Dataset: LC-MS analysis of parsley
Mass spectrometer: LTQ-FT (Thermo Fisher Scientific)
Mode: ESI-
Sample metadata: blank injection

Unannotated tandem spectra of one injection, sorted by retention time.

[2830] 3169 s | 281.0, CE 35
mass/charge|Abund (%)
265.1|100
263.1|64
237.0|54
235.0|26
239.2|8
97.1|6
184.1|4
219.2|3
249.2|3
281.3|3
208.1|2
220.3|2
120.2|2
108.2|2
224.9|2
251.1|2
119.1|2
261.1|1

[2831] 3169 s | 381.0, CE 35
mass/charge|Abund (%)
362.4|100
336.9|74
319.4|58
363.3|56
335.3|42
345.2|23
264.0|23
361.0|22
293.3|19
230.9|17
321.0|16
138.7|15
233.2|14
344.1|14
300.6|13
118.9|12
353.4|11
181.1|11

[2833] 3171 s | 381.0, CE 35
mass/charge|Abund (%)
353.4|100
335.0|80
336.9|79
363.3|66
362.7|56
321.3|33
345.2|32
301.6|31
299.1|29
361.0|28
313.5|27
279.4|25
234.5|24
137.1|22
327.2|20
381.2|19
180.9|18
311.0|16

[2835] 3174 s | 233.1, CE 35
mass/charge|Abund (%)
215.1|100
233.2|5
217.2|4

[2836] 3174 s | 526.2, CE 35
mass/charge|Abund (%)
480.1|100
480.8|77
508.1|75
508.8|74
409.2|71
516.8|69
463.8|65
506.1|58
442.1|57
467.8|46
461.8|45
435.6|45
224.6|42
458.1|39
477.8|37
418.4|34
452.0|28
387.8|26

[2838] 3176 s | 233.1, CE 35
mass/charge|Abund (%)
215.1|100
233.2|1
217.2|1
189.0|1

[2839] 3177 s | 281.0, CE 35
mass/charge|Abund (%)
265.1|100
263.0|78
237.0|61
235.1|38
239.2|11
222.9|7
261.2|7
281.1|6
164.9|6
248.1|6
263.7|5
213.0|5
238.2|3
249.3|3
192.7|3
209.1|2
168.2|2
221.0|2

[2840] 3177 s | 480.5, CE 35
mass/charge|Abund (%)
434.1|100
462.3|72
435.0|64
412.6|51
436.6|39
384.2|36
405.8|33
444.2|32
457.1|31
366.2|30
307.2|23
466.0|22
331.2|20
463.2|20
219.0|20
281.0|19
409.0|16
417.9|16

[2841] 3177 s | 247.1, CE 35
mass/charge|Abund (%)
229.1|100
203.0|5
185.4|2
226.9|1
231.3|1

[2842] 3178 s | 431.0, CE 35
mass/charge|Abund (%)
413.3|100
385.3|76
412.3|45
169.1|41
363.0|26
391.1|22
213.9|21
347.3|20
399.2|19
386.6|15
431.1|12
271.2|12
269.1|12
208.8|12
373.4|12
201.2|12
159.1|11
170.0|11

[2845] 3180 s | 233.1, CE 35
mass/charge|Abund (%)
215.2|100
188.9|3
217.1|2
233.3|2

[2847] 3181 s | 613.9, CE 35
mass/charge|Abund (%)
596.2|100
581.4|78
568.3|44
555.4|37
583.3|32
501.7|30
567.4|29
539.9|25
595.5|21
528.0|21
579.4|20
475.6|19
405.1|17
542.2|16
216.3|15
398.2|15
576.5|13
295.0|11

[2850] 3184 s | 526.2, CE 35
mass/charge|Abund (%)
458.0|100
479.9|87
507.6|69
449.7|48
503.1|46
483.9|39
458.8|34
506.0|34
379.5|26
424.0|24
453.2|21
182.7|20
517.4|20
503.8|19
351.3|16
436.6|15
442.8|15
309.2|14

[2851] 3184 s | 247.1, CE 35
mass/charge|Abund (%)
229.1|100
203.0|2
231.0|1

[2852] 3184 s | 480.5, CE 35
mass/charge|Abund (%)
434.4|100
401.0|90
445.1|65
443.9|56
330.3|52
281.0|52
417.3|49
433.7|47
331.2|43
382.0|43
162.8|38
415.8|38
435.1|37
449.5|36
421.7|34
422.3|29
454.5|28
168.7|24

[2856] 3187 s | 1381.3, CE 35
mass/charge|Abund (%)
1359.3|100

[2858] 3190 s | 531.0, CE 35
mass/charge|Abund (%)
330.8|100
485.2|89
427.0|82
487.3|75
381.0|55
484.2|55
439.2|44
463.1|44
513.2|38
281.1|36
504.9|33
471.7|32
530.6|31
511.3|25
498.4|23
446.5|19
314.1|17
514.4|17

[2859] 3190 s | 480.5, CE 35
mass/charge|Abund (%)
444.0|100
434.1|62
436.2|50
471.0|42
437.0|29
461.8|27
422.8|24
281.2|22
458.0|22
460.9|20
435.3|19
410.4|16
230.7|15
184.8|13
220.0|13
454.8|13
344.0|12
376.9|11

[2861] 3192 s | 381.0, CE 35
mass/charge|Abund (%)
363.2|100
362.1|35
309.1|26
319.3|24
335.0|21
337.1|19
285.2|18
318.2|15
231.2|14
360.6|13
344.3|11
345.4|10
254.7|9
363.9|8
336.1|8
343.3|8
300.1|8
295.4|7

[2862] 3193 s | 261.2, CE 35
mass/charge|Abund (%)
243.1|100
245.3|4
217.2|2
221.0|2
189.0|2

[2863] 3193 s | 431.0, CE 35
mass/charge|Abund (%)
386.9|100
385.2|76
412.5|63
413.3|49
384.4|40
260.9|37
301.3|35
410.7|35
217.1|25
370.4|22
373.1|19
326.4|18
368.1|18
314.3|16
159.1|15
197.7|15
281.2|15
401.2|14

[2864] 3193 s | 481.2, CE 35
mass/charge|Abund (%)
463.0|100
281.1|100
435.2|93
437.0|71
409.2|41
245.2|38
461.0|38
441.3|36
385.4|35
432.8|33
465.2|28
436.0|27
412.6|26
414.0|24
445.1|23
393.4|23
326.2|20
413.4|16

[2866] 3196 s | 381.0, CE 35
mass/charge|Abund (%)
337.2|100
335.2|55
362.5|43
363.3|42
312.2|33
319.8|24
209.0|18
293.4|18
169.0|17
381.0|16
118.8|13
344.1|13
278.2|11
333.4|11
228.1|11
122.6|8
352.1|8
170.0|7

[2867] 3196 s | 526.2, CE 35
mass/charge|Abund (%)
479.8|100
508.0|44
358.0|43
257.0|42
481.0|39
469.8|38
466.5|38
310.8|34
460.1|28
482.9|27
327.3|26
498.8|24
333.0|21
367.0|14
447.8|13
494.7|13
505.9|13
378.3|13

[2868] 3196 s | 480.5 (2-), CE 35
mass/charge|Abund (%)
462.0|100
331.1|60
412.1|50
444.1|44
456.8|41
410.1|38
322.6|33
435.5|33
350.3|32
477.0|30
405.9|27
419.1|27
412.9|26
281.0|21
426.5|21
298.8|20
161.8|19
434.5|19

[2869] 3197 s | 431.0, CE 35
mass/charge|Abund (%)
385.0|100
386.5|76
355.3|75
283.1|68
387.3|64
281.0|61
410.8|60
412.3|60
413.1|56
371.1|55
185.1|37
391.0|34
169.1|32
429.4|31
400.3|20
243.1|19
369.1|17
147.1|15

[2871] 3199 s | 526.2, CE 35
mass/charge|Abund (%)
480.0|100
483.1|40
481.8|37
407.5|37
468.7|35
507.4|27
377.1|24
295.4|24
193.1|23
236.1|23
499.8|19
458.1|18
487.4|17
517.9|15
421.9|13
454.1|13
505.9|13
441.7|12

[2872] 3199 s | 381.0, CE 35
mass/charge|Abund (%)
335.2|100
337.1|81
362.4|65
363.1|48
321.5|30
278.5|22
345.1|19
332.2|16
361.4|16
313.2|13
282.7|12
187.2|12
292.9|11
281.0|11
309.0|11
177.8|10
317.3|8
269.5|8

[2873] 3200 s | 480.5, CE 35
mass/charge|Abund (%)
433.9|100
461.9|53
436.1|53
445.2|52
410.2|50
423.4|46
281.2|42
444.3|42
437.4|41
168.9|40
418.1|34
379.6|28
465.6|28
435.3|27
306.5|26
268.2|25
289.1|24
330.9|24

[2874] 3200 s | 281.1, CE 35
mass/charge|Abund (%)
263.1|100
265.1|80
237.1|77
235.1|30
96.9|7
266.1|6
193.2|5
239.3|4
237.9|3
124.9|2
261.4|2
209.1|2
281.2|2
161.1|2
223.2|1

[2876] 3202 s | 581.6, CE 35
mass/charge|Abund (%)
523.5|100
561.2|90
381.1|85
513.6|70
535.1|69
550.5|64
538.6|55
502.4|54
562.8|45
536.1|45
564.3|44
573.0|40
311.5|40
490.9|34
325.3|33
485.4|27
431.0|27
553.4|25

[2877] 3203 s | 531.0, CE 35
mass/charge|Abund (%)
281.1|100
513.3|96
486.2|91
383.2|72
485.2|71
512.4|68
269.0|68
510.4|65
427.1|53
486.9|49
511.1|35
493.5|32
495.5|32
501.3|30
374.5|29
358.2|29
311.2|28
168.9|28

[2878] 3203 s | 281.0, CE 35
mass/charge|Abund (%)
263.1|100
265.1|87
237.0|80
235.1|26
281.1|13
239.1|9
96.9|5
240.9|5
192.9|4
217.1|4
177.2|4
260.8|4
238.2|3
167.3|2
201.1|2
219.2|2
234.1|2
212.8|2

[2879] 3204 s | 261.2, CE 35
mass/charge|Abund (%)
243.2|100
245.4|4
217.1|2
123.2|2
232.0|1
261.3|1

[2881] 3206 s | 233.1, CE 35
mass/charge|Abund (%)
215.1|100
233.2|3
189.1|2
217.1|2
186.9|1

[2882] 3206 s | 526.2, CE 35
mass/charge|Abund (%)
506.0|100
508.7|100
311.2|65
479.8|62
325.1|52
466.2|49
384.2|42
464.2|40
373.7|37
507.0|36
467.1|35
255.8|33
389.1|33
378.5|28
376.4|27
491.0|26
318.5|26
230.3|26

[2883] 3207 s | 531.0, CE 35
mass/charge|Abund (%)
484.6|100
513.4|83
487.3|72
509.3|47
434.3|43
431.1|36
331.1|30
511.1|26
504.2|22
442.9|21
494.1|18
399.5|17
415.3|17
296.1|15
381.3|15
268.9|13
245.1|13
442.1|13

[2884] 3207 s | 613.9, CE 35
mass/charge|Abund (%)
569.8|100
568.5|87
567.4|70
545.9|62
415.6|57
596.0|49
464.2|39
213.0|38
526.3|37
604.8|36
563.9|31
551.7|27
450.5|27
593.5|25
591.6|23
541.9|23
429.8|20
333.1|19

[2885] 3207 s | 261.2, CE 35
mass/charge|Abund (%)
243.1|100
216.8|5
245.0|5
215.2|2

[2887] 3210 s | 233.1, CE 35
mass/charge|Abund (%)
215.2|100
233.1|4
217.1|3
189.2|2

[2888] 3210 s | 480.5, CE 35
mass/charge|Abund (%)
434.1|100
461.9|89
463.1|59
434.9|46
331.3|34
444.1|29
281.1|27
218.7|27
417.3|20
445.1|19
370.2|19
340.2|15
374.1|15
404.5|13
364.1|11
334.8|9
332.1|9
432.5|9

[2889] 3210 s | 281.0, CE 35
mass/charge|Abund (%)
263.1|100
265.1|92
237.0|48
235.1|35
207.0|7
254.1|6
280.9|6
239.3|6
261.1|5
197.1|4
203.2|4
118.0|3
193.9|3
241.2|2
108.2|2
263.8|2
99.0|2
249.2|2

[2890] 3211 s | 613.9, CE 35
mass/charge|Abund (%)
595.4|100
583.0|86
596.0|41
570.3|38
590.9|37
423.2|37
469.9|36
593.0|35
529.1|32
594.4|31
557.8|27
569.4|26
539.9|26
567.2|21
604.5|19
568.4|18
507.8|17
574.0|14

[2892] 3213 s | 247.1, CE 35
mass/charge|Abund (%)
229.1|100
231.1|6
203.0|3
205.2|1

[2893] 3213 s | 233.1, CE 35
mass/charge|Abund (%)
215.1|100
233.2|4
217.2|2

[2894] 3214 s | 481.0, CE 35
mass/charge|Abund (%)
281.0|100
435.4|82
434.8|63
463.5|62
418.2|45
454.4|43
339.0|40
407.1|39
436.9|33
460.9|31
409.6|31
281.9|27
437.6|25
254.2|20
391.1|18
455.1|18
452.8|17
452.1|15

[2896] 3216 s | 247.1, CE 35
mass/charge|Abund (%)
229.2|100
203.1|5
205.1|2
210.9|1
231.2|1

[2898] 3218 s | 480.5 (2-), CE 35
mass/charge|Abund (%)
435.0|100
281.1|53
421.4|24
435.6|20
443.1|19
413.3|18
437.8|15
437.2|14
448.3|14
201.1|14
447.5|14
271.5|12
311.3|9
331.1|9
835.3|8
280.0|7
293.2|7
351.2|6

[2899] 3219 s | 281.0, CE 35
mass/charge|Abund (%)
237.1|100
263.0|96
265.1|95
235.0|37
261.2|10
193.2|6
239.2|6
240.0|6
179.2|5
219.2|5
252.9|4
96.9|3
255.4|3
167.0|2
151.1|2
231.1|2
250.7|2
183.0|2

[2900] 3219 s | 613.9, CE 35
mass/charge|Abund (%)
555.5|100
595.3|74
604.9|52
425.2|47
567.3|35
571.2|28
568.5|26
511.4|26
588.9|24
333.3|23
578.2|21
356.4|17
463.1|13
549.4|13
487.6|12
484.5|12
404.2|11
317.1|11

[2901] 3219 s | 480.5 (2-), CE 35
mass/charge|Abund (%)
472.0|100
434.9|85
417.2|77
434.1|77
444.2|75
280.9|69
442.0|63
462.1|60
437.2|60
418.8|51
407.3|46
413.2|42
879.1|41
356.9|39
435.8|29
376.1|28
169.0|27
452.0|27

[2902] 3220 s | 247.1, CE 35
mass/charge|Abund (%)
229.2|100
230.8|3
210.9|1

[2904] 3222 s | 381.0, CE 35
mass/charge|Abund (%)
337.0|100
362.9|63
362.2|61
339.2|58
335.4|57
361.3|49
284.9|45
214.9|44
287.4|32
283.4|31
336.1|29
265.0|22
337.7|20
181.0|19
338.3|19
308.0|18
239.5|18
274.9|17

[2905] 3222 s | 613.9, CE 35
mass/charge|Abund (%)
567.8|100
569.5|84
595.6|57
483.4|54
596.4|52
546.0|48
323.2|39
552.3|32
604.9|31
558.6|23
577.1|23
480.2|22
581.9|21
410.4|20
440.5|19
592.7|15
590.8|13
526.2|11

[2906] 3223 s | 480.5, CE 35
mass/charge|Abund (%)
433.8|100
462.4|74
473.7|43
436.3|42
441.9|36
418.3|29
406.9|28
444.0|27
434.8|27
448.6|27
463.2|25
396.8|19
418.9|19
465.0|16
395.8|16
335.1|16
401.4|15
408.9|15

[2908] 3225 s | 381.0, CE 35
mass/charge|Abund (%)
363.2|100
335.1|82
337.0|59
362.2|44
313.2|30
361.1|30
309.7|25
233.0|21
289.1|20
338.2|18
344.3|18
360.4|15
371.4|15
351.2|14
352.5|13
283.4|12
310.4|11
303.3|11

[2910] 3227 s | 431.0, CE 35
mass/charge|Abund (%)
385.0|100
281.0|76
412.7|71
169.0|62
387.2|51
386.5|48
413.7|44
393.2|37
375.1|30
402.6|26
160.8|26
284.3|24
301.1|23
411.3|22
155.2|19
394.3|17
289.0|15
183.4|13

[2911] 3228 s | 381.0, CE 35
mass/charge|Abund (%)
363.2|100
362.4|95
337.2|80
344.3|60
295.3|51
338.2|43
335.2|38
318.1|38
312.9|35
334.2|30
265.0|26
361.2|22
323.2|20
357.6|19
339.2|19
381.3|15
293.0|15
293.6|14

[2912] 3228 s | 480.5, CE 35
mass/charge|Abund (%)
435.9|100
462.7|95
434.0|74
471.6|56
412.9|48
384.2|38
437.0|37
461.7|28
169.0|27
297.0|26
281.1|24
434.8|24
331.3|23
417.5|23
389.9|23
437.8|23
463.4|16
381.2|15

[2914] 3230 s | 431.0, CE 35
mass/charge|Abund (%)
386.8|100
280.9|85
385.4|68
413.2|46
384.0|37
373.4|25
414.1|25
201.3|24
411.2|24
345.1|21
371.1|21
316.3|19
391.1|19
362.9|19
369.0|18
169.1|17
228.6|15
305.0|14

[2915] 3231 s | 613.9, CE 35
mass/charge|Abund (%)
553.4|100
567.8|84
570.2|45
611.8|41
505.4|37
483.6|36
561.9|35
613.7|31
469.5|29
551.0|29
441.8|27
499.4|25
345.3|25
595.3|23
349.2|21
555.5|20
596.0|20
593.6|17

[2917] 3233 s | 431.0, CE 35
mass/charge|Abund (%)
385.2|100
411.4|39
386.3|35
387.2|32
281.3|22
299.4|21
371.1|19
413.2|15
414.4|14
369.0|13
377.0|12
350.2|12
404.6|11
412.2|10
167.3|10
315.2|8
270.4|8
403.9|8

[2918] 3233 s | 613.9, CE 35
mass/charge|Abund (%)
568.2|100
567.5|57
384.1|56
551.8|47
540.2|43
375.1|37
597.0|32
591.5|31
225.3|30
427.3|29
554.2|24
533.6|23
507.8|23
483.5|23
281.0|19
593.9|19
467.3|18
512.7|16

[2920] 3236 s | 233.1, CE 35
mass/charge|Abund (%)
215.1|100
233.2|2
217.2|2
188.9|1

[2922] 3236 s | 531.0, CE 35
mass/charge|Abund (%)
485.2|100
281.2|97
486.7|84
440.9|58
512.7|56
289.0|52
435.4|51
252.8|46
469.3|45
331.2|41
340.7|36
522.3|31
215.4|28
484.2|28
467.7|27
434.5|23
432.0|23
443.0|23

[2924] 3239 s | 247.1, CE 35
mass/charge|Abund (%)
229.1|100
231.1|2
203.1|2

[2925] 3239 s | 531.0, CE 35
mass/charge|Abund (%)
463.3|100
485.1|90
513.3|60
501.4|53
452.1|45
310.1|44
477.7|40
384.4|33
456.8|33
267.8|31
390.3|30
356.7|30
280.9|26
173.2|25
231.0|25
271.2|25
491.0|23
201.2|23

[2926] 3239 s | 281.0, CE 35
mass/charge|Abund (%)
265.1|100
263.1|73
236.9|53
235.1|32
281.1|10
201.2|9
261.0|8
253.1|7
213.3|6
276.9|6
185.6|5
97.0|4
251.3|3
154.8|3
245.0|3
266.4|3
239.0|3
250.5|3

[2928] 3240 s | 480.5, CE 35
mass/charge|Abund (%)
436.8|100
335.0|76
435.9|72
433.8|56
462.0|41
333.0|39
434.7|38
442.2|27
406.6|24
422.1|23
419.0|19
463.0|19
336.0|19
390.2|17
331.0|17
348.4|15
336.8|15
293.2|15

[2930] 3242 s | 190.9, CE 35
mass/charge|Abund (%)
146.9|100
173.1|2
149.0|1
163.0|1

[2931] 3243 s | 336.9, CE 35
mass/charge|Abund (%)
292.9|100
190.9|61
290.6|18
319.2|17
262.8|12
318.4|12
147.0|11
309.1|11
275.1|9
317.1|8
337.0|7
294.0|6
263.9|5
249.3|5
253.3|5
274.2|4
267.0|4
242.5|3

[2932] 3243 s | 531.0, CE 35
mass/charge|Abund (%)
485.0|100
513.1|58
331.1|17
269.0|17
319.1|16
472.7|14
281.0|14
502.0|14
490.7|14
466.8|13
486.1|13
510.9|12
295.0|11
381.3|11
338.0|11
487.1|10
457.0|9
487.9|8

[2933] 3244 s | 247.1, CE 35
mass/charge|Abund (%)
229.2|100
231.0|3
184.4|2
203.1|2
211.1|1

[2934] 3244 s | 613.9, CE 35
mass/charge|Abund (%)
570.2|100
593.8|95
605.2|82
547.0|75
567.5|63
363.3|60
317.4|48
594.9|40
590.8|40
596.6|38
553.3|37
439.2|36
241.5|35
392.2|28
587.7|25
537.3|24
569.4|18
293.5|18
